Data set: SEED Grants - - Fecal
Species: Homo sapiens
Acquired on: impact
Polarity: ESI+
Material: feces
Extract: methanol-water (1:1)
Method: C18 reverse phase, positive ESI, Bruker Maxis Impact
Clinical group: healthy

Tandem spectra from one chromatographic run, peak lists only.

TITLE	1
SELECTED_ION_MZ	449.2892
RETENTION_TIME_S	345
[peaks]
119.081, 18%
145.098, 20%
147.114, 31%
199.145, 12%
253.188, 11%
268.257, 10%
307.236, 14%
325.246, 100%
326.248, 25%
335.228, 11%
353.239, 37%
354.241, 15%
371.249, 89%
372.253, 25%
395.284, 18%
396.285, 10%
413.295, 20%
414.310, 11%
432.320, 10%
445.216, 16%
447.223, 32%
447.258, 36%

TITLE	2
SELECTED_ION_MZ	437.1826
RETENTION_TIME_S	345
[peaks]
93.069, 1%
95.082, 1%
107.081, 1%
119.083, 1%
127.111, 1%
135.112, 1%
199.144, 1%
227.055, 1%
233.071, 1%
245.064, 1%
259.084, 1%
303.113, 2%
304.114, 1%
351.177, 1%
353.195, 1%
369.192, 1%
371.199, 1%
417.259, 1%
427.257, 1%
434.250, 1%
435.260, 20%
437.183, 100%

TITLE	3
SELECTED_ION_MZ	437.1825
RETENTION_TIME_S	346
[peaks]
107.082, 1%
119.083, 2%
125.094, 1%
133.099, 1%
147.113, 1%
165.086, 1%
227.124, 2%
233.067, 1%
245.064, 1%
263.071, 1%
277.082, 1%
303.113, 3%
351.178, 1%
353.193, 1%
369.188, 1%
371.200, 1%
417.236, 1%
434.218, 1%
434.249, 1%
434.295, 1%
435.259, 19%
437.182, 100%

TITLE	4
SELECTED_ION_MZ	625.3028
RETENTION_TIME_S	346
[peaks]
125.093, 2%
189.107, 2%
211.089, 9%
227.122, 6%
393.961, 2%
415.222, 2%
437.203, 28%
438.207, 7%
475.983, 2%
477.977, 3%
539.991, 9%
558.002, 3%
622.012, 77%
623.015, 18%
623.287, 3%
623.319, 2%
625.303, 100%

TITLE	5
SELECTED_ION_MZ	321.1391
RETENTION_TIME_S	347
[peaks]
81.069, 7%
97.099, 8%
107.084, 8%
123.112, 12%
125.093, 14%
155.028, 6%
171.029, 20%
179.065, 8%
189.038, 19%
197.009, 8%
201.040, 8%
207.050, 8%
209.044, 14%
215.016, 16%
227.054, 44%
245.065, 100%
246.067, 7%
247.077, 4%
263.074, 62%
282.025, 6%
301.091, 15%
319.183, 16%

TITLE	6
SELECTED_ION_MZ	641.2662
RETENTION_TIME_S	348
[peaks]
125.091, 3%
189.106, 3%
227.055, 3%
227.122, 66%
228.126, 8%
245.065, 12%
263.073, 26%
301.090, 12%
335.212, 7%
337.096, 9%
337.223, 4%
397.146, 5%
415.152, 13%
453.167, 86%
454.170, 19%
455.169, 6%
471.179, 43%
472.182, 11%
638.308, 4%
638.350, 4%
639.326, 10%
641.267, 100%

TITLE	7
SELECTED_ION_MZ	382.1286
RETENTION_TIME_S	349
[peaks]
119.082, 13%
123.116, 11%
195.000, 19%
197.010, 15%
213.033, 100%
215.014, 15%
217.071, 15%
227.052, 11%
243.092, 11%
245.065, 21%
247.078, 20%
259.087, 17%
263.073, 13%
335.138, 23%
355.172, 10%
361.312, 11%
379.197, 14%
379.256, 11%
379.322, 48%
380.269, 16%
380.324, 13%
382.126, 82%

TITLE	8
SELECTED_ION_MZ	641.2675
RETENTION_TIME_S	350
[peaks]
227.123, 60%
245.064, 13%
263.074, 23%
301.086, 12%
325.189, 18%
331.176, 17%
335.211, 50%
336.213, 21%
337.093, 39%
337.226, 20%
369.186, 14%
371.202, 12%
381.121, 22%
387.198, 11%
415.147, 13%
453.167, 60%
454.173, 16%
471.180, 34%
638.308, 36%
638.425, 14%
639.323, 59%
641.267, 100%

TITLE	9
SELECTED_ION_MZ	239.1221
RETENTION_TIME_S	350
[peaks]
77.036, 4%
95.047, 13%
95.084, 2%
105.031, 100%
106.034, 6%
121.025, 8%
149.052, 3%
157.011, 3%
160.988, 3%
163.072, 30%
164.078, 3%
165.019, 2%
171.031, 3%
178.999, 5%
185.100, 4%
187.022, 3%
189.037, 4%
197.006, 6%
207.049, 3%
215.018, 7%
223.120, 2%
224.121, 3%

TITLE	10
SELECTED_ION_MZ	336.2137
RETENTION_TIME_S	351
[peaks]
83.083, 10%
95.082, 19%
105.031, 35%
149.057, 11%
195.095, 17%
213.075, 12%
215.020, 14%
217.074, 12%
222.179, 14%
227.055, 12%
241.065, 11%
245.057, 15%
245.100, 11%
247.080, 45%
259.081, 10%
267.054, 12%
294.233, 15%
301.156, 10%
318.228, 11%
334.198, 12%
334.230, 11%
336.212, 100%

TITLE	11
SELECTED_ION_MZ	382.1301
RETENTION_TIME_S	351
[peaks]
81.068, 10%
95.084, 7%
105.031, 8%
107.083, 9%
123.112, 10%
133.099, 8%
178.998, 12%
213.032, 100%
215.017, 10%
229.067, 8%
243.092, 7%
245.065, 9%
247.079, 7%
259.090, 10%
335.133, 13%
351.175, 9%
379.240, 12%
379.274, 8%
379.322, 20%
380.222, 13%
380.270, 12%
382.125, 50%

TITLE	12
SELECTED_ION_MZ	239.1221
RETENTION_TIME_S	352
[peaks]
79.053, 4%
95.047, 7%
105.031, 100%
105.067, 2%
106.036, 6%
121.027, 8%
153.019, 2%
163.025, 3%
163.071, 25%
175.025, 3%
183.029, 3%
185.099, 3%
189.039, 6%
197.008, 6%
199.059, 3%
212.999, 3%
213.043, 3%
215.017, 14%
217.069, 3%
224.123, 4%
231.011, 4%
231.050, 3%

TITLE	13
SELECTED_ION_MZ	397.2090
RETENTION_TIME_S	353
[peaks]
137.056, 16%
145.098, 9%
155.068, 19%
173.078, 12%
215.015, 12%
229.068, 18%
231.086, 11%
247.080, 17%
261.102, 12%
263.073, 12%
285.095, 13%
317.156, 10%
335.139, 16%
335.173, 12%
351.178, 23%
353.193, 30%
355.169, 10%
369.188, 32%
371.201, 22%
395.159, 20%
395.225, 18%
397.210, 100%

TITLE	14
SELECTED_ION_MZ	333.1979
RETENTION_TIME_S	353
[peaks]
79.052, 10%
81.067, 9%
95.084, 15%
105.030, 39%
121.098, 7%
133.099, 15%
149.056, 100%
150.059, 8%
195.092, 8%
197.008, 7%
203.053, 6%
213.075, 7%
215.019, 8%
217.071, 18%
229.071, 13%
231.086, 8%
233.071, 8%
245.063, 8%
247.080, 21%
315.144, 8%
331.146, 31%
331.181, 42%

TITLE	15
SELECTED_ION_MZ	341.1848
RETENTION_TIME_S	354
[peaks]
81.067, 12%
97.100, 7%
105.031, 79%
109.063, 7%
121.097, 9%
131.084, 9%
145.097, 11%
149.058, 6%
154.927, 9%
155.098, 8%
163.072, 66%
190.950, 8%
225.069, 8%
245.067, 8%
247.086, 8%
269.127, 10%
285.127, 16%
299.150, 6%
317.152, 17%
321.284, 6%
339.203, 9%
341.185, 100%

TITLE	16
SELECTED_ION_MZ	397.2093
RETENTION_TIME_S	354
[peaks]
91.054, 7%
147.112, 7%
163.109, 8%
173.077, 7%
213.045, 8%
215.053, 8%
217.070, 9%
229.070, 10%
235.083, 7%
245.062, 10%
247.079, 19%
273.092, 7%
335.140, 6%
335.180, 12%
351.171, 10%
353.197, 14%
354.195, 8%
369.190, 17%
371.200, 15%
395.137, 22%
395.230, 33%
397.209, 100%

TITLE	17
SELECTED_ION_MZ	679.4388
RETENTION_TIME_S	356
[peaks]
149.055, 2%
211.201, 2%
249.140, 3%
334.086, 6%
337.095, 41%
338.099, 8%
357.269, 3%
363.111, 6%
363.206, 4%
364.114, 2%
365.126, 43%
365.220, 26%
366.129, 11%
366.222, 5%
367.137, 2%
367.198, 10%
415.271, 3%
469.032, 3%
619.207, 5%
620.207, 2%
677.423, 7%
679.440, 100%

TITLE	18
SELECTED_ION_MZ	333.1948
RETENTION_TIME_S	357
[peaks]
95.046, 2%
105.030, 45%
106.034, 4%
149.056, 100%
150.059, 13%
160.987, 3%
178.997, 7%
197.007, 12%
215.017, 18%
285.056, 2%

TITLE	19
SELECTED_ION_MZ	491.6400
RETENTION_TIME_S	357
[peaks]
105.030, 43%
106.034, 4%
149.055, 66%
150.059, 7%
160.986, 3%
178.996, 5%
197.006, 8%
215.016, 11%
267.046, 8%
273.070, 3%
285.056, 9%
334.086, 100%
335.089, 14%
336.084, 2%
345.054, 4%
371.069, 15%
372.071, 3%
389.079, 10%
390.082, 2%
475.091, 34%
476.095, 10%
477.096, 2%

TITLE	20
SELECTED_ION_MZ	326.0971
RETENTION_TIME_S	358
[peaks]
77.036, 2%
95.045, 4%
105.030, 84%
106.034, 7%
149.055, 100%
150.058, 7%
181.029, 8%
199.038, 16%
200.038, 3%
201.041, 2%
207.044, 5%
225.053, 10%
226.056, 2%
251.067, 3%
303.062, 5%

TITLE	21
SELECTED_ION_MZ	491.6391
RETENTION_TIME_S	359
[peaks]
105.030, 45%
106.033, 4%
149.055, 69%
150.058, 7%
160.986, 3%
178.996, 5%
197.006, 8%
215.016, 11%
249.036, 2%
267.045, 8%
273.069, 3%
285.055, 9%
334.086, 100%
335.088, 14%
336.083, 2%
345.053, 4%
371.068, 15%
372.071, 3%
389.077, 10%
390.081, 2%
475.091, 36%
476.094, 10%

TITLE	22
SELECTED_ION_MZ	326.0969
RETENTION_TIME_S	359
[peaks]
95.045, 4%
105.030, 83%
106.033, 6%
149.055, 100%
150.059, 10%
181.029, 6%
199.038, 16%
200.041, 3%
207.043, 5%
225.053, 8%
226.054, 3%
269.080, 2%
303.061, 6%

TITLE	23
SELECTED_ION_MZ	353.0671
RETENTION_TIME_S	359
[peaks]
81.067, 17%
93.066, 16%
95.082, 25%
105.030, 100%
107.082, 28%
119.081, 13%
121.098, 28%
133.098, 26%
135.114, 27%
147.112, 20%
149.054, 45%
149.128, 22%
161.128, 36%
175.143, 15%
178.996, 25%
197.004, 28%
215.016, 61%
215.173, 21%
247.162, 15%
267.044, 19%
311.070, 19%
351.201, 32%

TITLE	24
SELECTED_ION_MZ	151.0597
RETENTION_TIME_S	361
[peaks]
77.036, 26%
78.039, 2%
95.046, 31%
96.049, 3%
105.031, 100%
106.034, 13%
149.055, 16%

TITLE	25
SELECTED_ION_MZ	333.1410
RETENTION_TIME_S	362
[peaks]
105.030, 43%
106.033, 4%
149.055, 100%
150.058, 13%
160.986, 3%
178.996, 6%
197.006, 10%
215.016, 14%
285.055, 2%

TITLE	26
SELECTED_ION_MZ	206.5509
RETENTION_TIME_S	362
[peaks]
56.964, 2%
77.036, 14%
95.046, 18%
105.031, 100%
106.035, 5%
116.997, 10%
150.123, 5%
150.980, 3%
160.987, 31%
165.988, 3%
178.996, 59%
197.006, 96%
198.009, 5%
202.008, 2%

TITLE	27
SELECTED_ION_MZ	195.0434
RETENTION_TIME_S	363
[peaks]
56.966, 5%
77.036, 19%
95.047, 17%
105.031, 100%
107.047, 5%
116.997, 9%
135.039, 8%
155.071, 5%
160.986, 13%
165.987, 4%
178.996, 39%

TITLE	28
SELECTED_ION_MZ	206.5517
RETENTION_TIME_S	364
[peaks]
56.966, 8%
77.037, 16%
84.959, 8%
95.046, 15%
105.031, 68%
106.034, 7%
116.997, 15%
144.989, 4%
146.993, 4%
153.019, 4%
160.986, 22%
165.990, 3%
169.100, 4%
178.997, 44%
183.069, 4%
184.002, 3%
189.041, 4%
197.008, 100%
198.006, 4%
199.060, 5%
202.009, 4%

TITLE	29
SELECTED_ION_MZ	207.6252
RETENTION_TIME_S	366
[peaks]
77.036, 6%
81.069, 8%
84.957, 11%
93.058, 5%
95.046, 10%
105.031, 100%
106.037, 8%
115.001, 6%
149.056, 21%
159.028, 6%
160.989, 20%
169.101, 7%
178.997, 38%
180.000, 6%
181.032, 5%
197.006, 60%
199.058, 9%
203.054, 11%

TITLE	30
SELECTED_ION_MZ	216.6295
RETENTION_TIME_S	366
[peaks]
77.037, 8%
95.046, 14%
105.031, 70%
106.035, 7%
116.997, 3%
127.003, 2%
155.035, 2%
160.987, 19%
171.030, 3%
175.022, 3%
178.997, 41%
180.002, 4%
183.998, 2%
189.042, 3%
193.035, 2%
197.007, 72%
198.011, 6%
203.050, 3%
215.017, 100%
